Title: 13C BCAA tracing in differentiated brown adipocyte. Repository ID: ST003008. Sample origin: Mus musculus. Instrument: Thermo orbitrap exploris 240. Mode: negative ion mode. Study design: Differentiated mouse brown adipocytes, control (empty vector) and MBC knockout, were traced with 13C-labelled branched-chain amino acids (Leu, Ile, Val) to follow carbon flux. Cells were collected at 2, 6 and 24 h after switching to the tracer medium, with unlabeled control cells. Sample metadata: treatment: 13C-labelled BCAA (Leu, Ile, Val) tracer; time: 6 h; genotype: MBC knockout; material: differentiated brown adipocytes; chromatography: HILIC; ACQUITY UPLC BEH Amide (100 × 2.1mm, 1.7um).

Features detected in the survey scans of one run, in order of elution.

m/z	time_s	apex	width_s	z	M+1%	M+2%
418.000	338	3.0e5	6	-	-	-
261.055	338	2.2e5	13	-	-	-
364.092	338	2.1e5	4	-	-	-
185.022	338	2.1e5	5	-	-	-
492.120	338	2.0e5	7	-	-	-
199.969	338	1.8e5	5	-	-	-
221.984	338	1.6e5	3	-	-	-
324.094	338	8.9e4	13	-	-	-
377.099	338	8.8e4	5	-	-	-
89.022	338	8.7e4	10	-	-	-
203.087	338	8.3e4	15	-	-	-
165.019	338	7.2e4	12	-	-	-
120.057	338	6.4e4	42	-	-	-
327.063	339	9.5e5	3	-	-	-
131.035	339	8.2e5	9	-	-	-
117.019	339	5.9e5	4	-	-	-
296.135	339	5.6e5	4	-	-	-
441.145	339	5.4e5	3	-	-	-
399.096	339	3.5e5	3	-	-	-
217.083	339	3.4e5	4	-	-	-
323.079	339	2.6e5	4	-	-	-
116.929	339	2.1e5	17	-	-	-
114.936	339	1.7e5	6	-	-	-
153.067	339	1.7e5	7	-	-	-
191.020	339	1.6e5	14	-	-	-
123.093	339	1.5e5	5	-	-	-
119.082	339	1.4e5	3	-	-	-
125.900	339	1.4e5	5	-	-	-
260.980	339	1.4e5	16	-	-	-
367.088	339	1.2e5	8	-	-	-
405.115	339	1.2e5	3	-	-	-
163.040	339	1.2e5	4	-	-	-
145.014	339	8.6e4	4	-	-	-
99.009	339	8.6e4	9	-	-	-
473.239	339	6.3e4	11	-	-	-
203.091	340	6.0e5	4	-	-	-
279.078	340	4.5e5	5	-	-	-
338.056	340	4.1e5	4	-	-	-
316.130	340	4.0e5	3	-	-	-
442.133	340	3.7e5	3	-	-	-
315.093	340	3.5e5	6	-	-	-
300.149	340	3.2e5	3	-	-	-
278.044	340	3.0e5	4	-	-	-
344.072	340	2.7e5	5	-	-	-
285.083	340	2.6e5	7	-	-	-
263.100	340	2.4e5	4	-	-	-
74.025	340	1.9e5	7	-	-	-
459.109	340	1.5e5	3	-	-	-
193.035	340	1.5e5	15	-	-	-
463.093	340	1.4e5	7	-	-	-
458.107	340	1.4e5	6	-	-	-
203.074	340	1.4e5	14	-	-	-
225.015	340	1.4e5	3	-	-	-
293.069	340	1.1e5	4	-	-	-
219.066	340	1.1e5	3	-	-	-
442.121	340	8.9e4	4	-	-	-
125.899	340	8.4e4	5	-	-	-
284.052	340	8.2e4	9	-	-	-
166.015	340	7.9e4	4	-	-	-
211.000	340	7.2e4	5	-	-	-
105.019	341	9.4e5	6	-	-	-
196.062	341	8.3e5	6	1	7	-
76.040	341	6.0e5	10	-	-	-
73.029	341	4.9e5	27	-	-	-
119.026	341	3.6e5	9	-	-	-
376.124	341	3.2e5	8	1	18	-
202.085	341	2.7e5	12	-	-	-
193.072	341	2.5e5	5	-	-	-
373.135	341	2.3e5	5	-	-	-
171.077	341	1.9e5	4	-	-	-
420.059	341	1.8e5	5	-	-	-
215.041	341	1.5e5	8	-	-	-
375.141	341	1.5e5	4	-	-	-
383.142	341	1.4e5	5	-	-	-
322.078	341	1.3e5	4	-	-	-
437.123	341	1.2e5	5	-	-	-
242.059	341	9.4e4	8	-	-	-
404.081	341	8.5e4	7	-	-	-
345.103	341	8.5e4	4	-	-	-
258.982	342	1.4e5	12	-	-	-
210.038	342	1.2e5	4	-	-	-
242.060	342	1.1e5	7	-	-	-
300.093	342	8.2e4	10	-	-	-
118.023	342	7.8e4	7	-	-	-
426.076	342	6.6e4	4	-	-	-
75.036	343	5.8e5	9	-	-	-
171.066	343	5.1e5	3	-	-	-
483.173	343	2.9e5	5	1	25	-
259.120	343	2.7e5	5	-	-	-
181.029	343	1.9e5	4	-	-	-
126.056	343	8.3e4	14	-	-	-
282.033	343	7.8e4	5	-	-	-
325.077	343	6.5e4	9	-	-	-
469.125	343	5.6e5	5	1	20	9
371.064	343	2.0e5	5	-	-	-
214.029	343	1.5e5	5	-	-	-
321.130	343	1.1e5	9	-	-	-
180.078	343	1.0e5	5	-	-	-
246.050	343	9.5e4	4	-	-	-
393.046	343	9.1e4	7	-	-	-
419.057	343	8.6e4	9	-	-	-
322.084	343	8.3e4	10	-	-	-
215.024	343	6.5e4	10	-	-	-
282.083	344	8.7e5	5	1	16	-
546.172	344	6.5e5	10	-	-	-
155.012	344	3.9e5	5	-	-	-
333.131	344	3.6e5	11	1	18	-
102.020	344	3.5e5	4	-	-	-
179.051	344	3.0e5	5	-	-	-
337.054	344	2.7e5	7	-	-	-
153.017	344	1.8e5	5	-	-	-
153.067	344	1.6e5	6	-	-	-
179.063	344	1.2e5	10	-	-	-
311.043	344	1.1e5	5	-	-	-
328.053	344	1.0e5	4	-	-	-
400.128	344	9.1e4	3	-	-	-
97.029	344	8.7e4	13	-	-	-
91.004	344	8.5e4	8	-	-	-
226.120	344	8.3e4	5	-	-	-
203.087	344	8.1e4	7	-	-	-
239.068	344	7.8e4	8	-	-	-
276.066	344	7.5e4	12	-	-	-
314.980	344	7.4e4	7	-	-	-
195.051	344	6.8e4	11	-	-	-
202.987	344	6.5e4	9	-	-	-
412.146	344	6.4e4	3	-	-	-
127.077	344	6.3e4	3	-	-	-
240.081	345	9.2e5	8	1	22	10
299.006	345	6.5e5	8	1	9	-
223.020	345	5.5e5	9	1	8	-
85.029	345	5.3e5	9	-	-	-
321.068	345	5.3e5	6	1	10	14
181.060	345	4.8e5	5	-	-	-
225.062	345	4.6e5	12	-	-	-
481.120	345	4.1e5	5	1	23	-
245.078	345	4.1e5	10	1	16	-
269.088	345	4.1e5	12	-	-	-
179.061	345	3.4e5	7	-	-	-
283.029	345	3.2e5	10	1	16	15
95.014	345	3.1e5	5	-	-	-
271.067	345	3.1e5	7	-	-	-
125.024	345	3.0e5	7	-	-	-
261.059	345	2.8e5	7	-	-	-
179.060	345	2.6e5	6	-	-	-
120.038	345	2.5e5	9	-	-	-
222.062	345	2.4e5	12	-	-	-
337.046	345	2.2e5	5	-	-	-
298.114	345	2.1e5	8	-	-	-
83.014	345	2.0e5	5	-	-	-
335.075	345	2.0e5	4	-	-	-
177.040	345	1.8e5	23	-	-	-
196.002	345	1.8e5	8	-	-	-
205.053	345	1.7e5	11	-	-	-
268.067	345	1.6e5	4	-	-	-
403.071	345	1.5e5	5	-	-	-
261.047	345	1.5e5	5	-	-	-
201.038	345	1.3e5	7	-	-	-
184.028	345	1.3e5	10	-	-	-
115.040	345	1.2e5	15	-	-	-
179.049	345	1.1e5	7	-	-	-
243.049	345	1.0e5	12	-	-	-
277.033	345	9.4e4	7	-	-	-
370.081	345	9.0e4	11	-	-	-
419.048	345	8.1e4	4	-	-	-
336.024	345	7.7e4	6	-	-	-
163.025	345	7.6e4	12	-	-	-
328.071	345	7.5e4	4	-	-	-
425.052	345	7.4e4	7	-	-	-
343.049	345	7.0e4	4	-	-	-
277.024	345	7.0e4	7	-	-	-
220.996	345	6.8e4	9	-	-	-
343.062	345	6.6e4	6	-	-	-
72.993	346	9.0e5	8	-	-	-
321.080	346	6.5e5	7	-	-	-
305.023	346	2.5e5	8	-	-	-
470.109	346	2.5e5	4	-	-	-
225.052	346	2.2e5	4	-	-	-
403.083	346	1.8e5	6	-	-	-
381.009	346	1.8e5	9	-	-	-
279.089	346	1.7e5	6	-	-	-
290.045	346	1.7e5	4	-	-	-
165.040	346	1.7e5	4	-	-	-
179.052	346	1.6e5	11	-	-	-
360.097	346	1.4e5	4	-	-	-
320.997	346	1.1e5	8	-	-	-
133.014	346	1.1e5	16	-	-	-
212.018	346	9.8e4	5	-	-	-
173.057	346	9.0e4	6	-	-	-
159.078	346	8.8e4	4	-	-	-
132.030	346	8.2e4	5	-	-	-
449.108	346	7.6e4	8	-	-	-
425.141	346	6.8e4	9	-	-	-
332.040	346	6.7e4	3	-	-	-
221.067	347	3.8e5	10	1	13	-
342.083	347	3.6e5	3	1	21	-
238.994	347	1.2e5	10	-	-	-
207.051	347	1.1e5	8	-	-	-
365.031	347	1.0e5	12	-	-	-
263.013	347	6.7e4	11	-	-	-
365.089	347	6.6e4	16	-	-	-
155.002	348	7.5e5	37	-	-	-
288.062	348	1.0e5	11	-	-	-
116.973	348	9.7e4	8	-	-	-
320.029	348	6.7e4	3	-	-	-
219.978	349	9.4e4	7	-	-	-
294.120	349	8.3e4	3	-	-	-
513.155	349	7.5e4	3	-	-	-
354.048	349	7.0e4	3	-	-	-
146.966	349	8.4e5	7	-	-	-
315.081	349	2.7e5	8	1	9	-
333.092	349	2.6e5	4	1	17	-
116.063	349	1.2e5	3	-	-	-
115.059	349	9.9e4	3	-	-	-
256.068	349	7.8e4	4	-	-	-
220.007	350	1.0e5	6	-	-	-
116.035	351	3.4e5	5	1	12	14
237.062	351	1.4e5	17	-	-	-
213.017	351	1.3e5	6	-	-	-
235.954	352	1.9e5	6	-	-	-
197.043	352	1.6e5	8	-	-	-
194.906	352	1.4e5	7	-	-	-
240.036	352	1.3e5	7	-	-	-
174.992	352	1.2e5	13	-	-	-
99.006	352	1.2e5	7	-	-	-
278.001	352	8.4e4	6	-	-	-
246.981	352	7.2e4	5	-	-	-
302.073	353	4.9e5	5	1	9	-
143.991	353	1.3e5	8	-	-	-
275.054	353	1.2e5	4	-	-	-
172.958	354	2.0e5	8	-	-	-
158.989	354	1.1e5	3	-	-	-
262.955	354	7.9e4	6	-	-	-
162.940	354	1.7e5	3	-	-	-
278.929	354	1.3e5	3	-	-	-
252.893	355	2.8e5	3	-	-	-
350.869	355	1.8e5	4	-	-	-
432.815	355	1.3e5	3	-	-	-
94.981	355	1.1e5	5	-	-	-
235.182	356	4.6e5	7	1	17	-
150.042	356	3.7e5	3	-	-	-
219.065	356	3.6e5	3	-	-	-
179.038	357	7.5e5	4	1	6	-
238.093	357	3.2e5	5	-	-	-
296.901	357	1.8e5	9	-	-	-
267.091	357	1.4e5	5	-	-	-
314.980	357	1.3e5	9	-	-	-
299.003	357	1.2e5	8	-	-	-
235.974	357	1.0e5	5	-	-	-
97.977	357	9.2e4	5	-	-	-
347.146	357	8.6e4	3	-	-	-
166.015	357	8.0e4	6	-	-	-
166.062	357	6.4e4	7	-	-	-
686.811	358	8.5e5	4	1	20	49
452.901	358	6.9e5	4	1	9	32
550.878	358	6.9e5	3	1	12	38
648.856	358	6.4e5	3	1	16	39
392.880	358	6.3e5	8	1	7	28
338.929	358	6.0e5	3	-	-	-
588.834	358	5.9e5	5	1	10	39
336.971	358	5.3e5	5	-	-	-
784.789	358	5.0e5	3	-	-	-
744.853	358	4.7e5	3	-	-	-
187.001	358	4.2e5	5	-	-	-
356.941	358	4.1e5	3	-	-	-
454.918	358	3.9e5	3	-	-	-
434.948	358	3.6e5	3	-	-	-
436.906	358	3.6e5	3	-	-	-
786.789	358	2.4e5	3	-	-	-
552.895	358	2.3e5	3	-	-	-
354.924	358	2.2e5	3	-	-	-
159.965	358	2.2e5	5	1	13	-
114.980	358	2.1e5	9	-	-	-
210.963	358	2.0e5	3	-	-	-
532.925	358	2.0e5	3	-	-	-
882.765	358	2.0e5	3	-	-	-
604.866	358	2.0e5	4	-	-	-
340.927	358	1.7e5	3	-	-	-
240.952	358	1.5e5	5	-	-	-
203.074	358	1.5e5	4	-	-	-
337.054	358	1.3e5	5	-	-	-
416.022	358	1.3e5	14	-	-	-
735.800	358	1.2e5	3	-	-	-
203.087	358	1.2e5	4	-	-	-
788.766	358	1.1e5	5	-	-	-
415.019	358	1.1e5	3	-	-	-
234.085	358	1.1e5	3	-	-	-
412.907	358	9.9e4	3	-	-	-
132.946	358	9.6e4	5	-	-	-
737.789	358	9.4e4	3	-	-	-
216.028	358	9.4e4	4	-	-	-
690.807	358	9.3e4	3	-	-	-
170.970	358	8.9e4	5	-	-	-
738.778	358	8.5e4	3	-	-	-
396.979	358	8.2e4	4	-	-	-
296.919	358	8.1e4	4	-	-	-
265.075	358	7.5e4	4	-	-	-
394.895	358	7.3e4	3	-	-	-
132.067	358	6.8e4	4	-	-	-
746.832	358	6.5e4	3	-	-	-
214.049	358	6.5e4	3	-	-	-
490.857	359	5.8e5	6	1	12	33
119.017	359	4.3e5	5	-	-	-
137.996	359	1.8e5	8	-	-	-
238.994	359	1.7e5	6	-	-	-
139.976	359	1.5e5	4	-	-	-
786.767	359	1.5e5	5	-	-	-
412.957	359	9.8e4	5	-	-	-
129.019	359	9.5e4	7	-	-	-
212.957	359	8.9e4	5	-	-	-
171.007	359	8.6e4	4	-	-	-
233.078	359	8.4e4	5	-	-	-
173.057	359	6.5e4	12	-	-	-
294.903	360	7.3e5	9	1	6	-
207.064	360	4.2e5	7	-	-	-
150.042	360	4.1e5	3	-	-	-
182.057	360	4.0e5	3	-	-	-
688.791	360	1.5e5	7	1	44	48
190.037	360	1.5e5	7	-	-	-
236.166	360	1.3e5	7	-	-	-
172.073	360	8.5e4	14	-	-	-
197.093	360	6.6e4	7	-	-	-
158.970	360	2.6e5	11	-	-	-
492.837	360	1.5e5	5	-	-	-
590.814	360	1.2e5	8	-	-	-
448.846	360	1.1e5	9	-	-	-
546.824	360	6.4e4	8	-	-	-
350.869	361	2.4e5	6	-	-	-
135.030	361	1.9e5	10	-	-	-
394.859	361	1.5e5	6	-	-	-
432.815	361	1.4e5	4	-	-	-
160.949	361	1.0e5	5	-	-	-
530.792	361	8.9e4	4	-	-	-
116.960	361	7.0e4	5	-	-	-
352.867	361	6.6e4	7	-	-	-
434.813	361	6.5e4	3	-	-	-
396.857	361	6.4e4	3	-	-	-
434.794	361	6.3e4	3	-	-	-
252.893	362	3.2e5	6	-	-	-
171.066	362	2.9e5	4	1	10	-
334.838	362	2.5e5	5	-	-	-
236.861	362	2.4e5	6	-	-	-
296.882	362	1.2e5	6	-	-	-
254.891	362	7.4e4	8	-	-	-
474.883	363	6.9e4	8	-	-	-
292.061	364	3.3e5	7	1	12	8
416.841	364	8.1e4	6	-	-	-
227.067	365	3.4e5	6	1	13	7
162.940	365	1.9e5	10	-	-	-
376.906	365	1.5e5	7	1	8	18
334.896	365	1.4e5	8	-	-	-
318.864	365	1.0e5	8	-	-	-
432.872	365	6.8e4	6	-	-	-
278.929	365	2.3e5	8	1	5	15
236.919	365	2.1e5	8	-	-	-
193.072	365	1.2e5	4	-	-	-
220.887	365	9.8e4	8	-	-	-
167.021	367	2.9e5	3	-	-	-
360.932	367	1.4e5	9	1	11	15
318.922	367	1.3e5	9	-	-	-
302.890	367	7.8e4	8	-	-	-
376.963	367	6.7e4	9	-	-	-
515.103	368	1.9e5	4	1	23	15
442.935	369	6.8e4	12	-	-	-
400.924	370	7.4e4	10	-	-	-
220.945	371	1.8e5	13	-	-	-
103.004	371	1.3e5	7	1	9	-
278.987	371	7.5e4	13	-	-	-
262.955	371	2.6e5	13	1	6	9
120.029	372	2.1e5	23	-	-	-
344.958	372	1.8e5	12	1	9	7
426.961	373	1.2e5	10	-	-	-
193.986	373	9.7e4	3	-	-	-
166.062	373	7.6e4	6	-	-	-
442.992	373	7.4e4	10	-	-	-
500.657	373	6.5e4	3	2	38	-
368.919	373	6.4e4	10	-	-	-
172.025	374	1.7e5	3	-	-	-
302.948	374	1.5e5	11	-	-	-
384.950	374	1.1e5	10	1	10	-
360.989	374	1.1e5	11	-	-	-
251.077	374	9.2e4	7	-	-	-
466.954	374	8.7e4	9	-	-	-
508.964	374	8.2e4	9	1	16	-
410.987	376	2.0e5	7	1	13	-
223.028	376	1.9e5	4	-	-	-
368.976	376	1.4e5	8	-	-	-
450.980	376	1.0e5	7	-	-	-
427.019	376	1.0e5	7	-	-	-
492.991	376	9.7e4	7	1	12	-
165.053	376	8.2e4	18	-	-	-
469.029	376	8.1e4	8	1	17	-
352.945	376	7.5e4	7	-	-	-
163.025	376	6.6e4	11	-	-	-
434.948	376	6.5e4	7	-	-	-
574.994	377	7.4e4	7	-	-	-
306.040	378	3.3e5	3	-	-	-
328.022	378	7.9e4	3	-	-	-
190.016	380	8.7e5	4	-	-	-
192.990	380	8.7e5	3	-	-	-
239.014	380	7.3e5	3	-	-	-
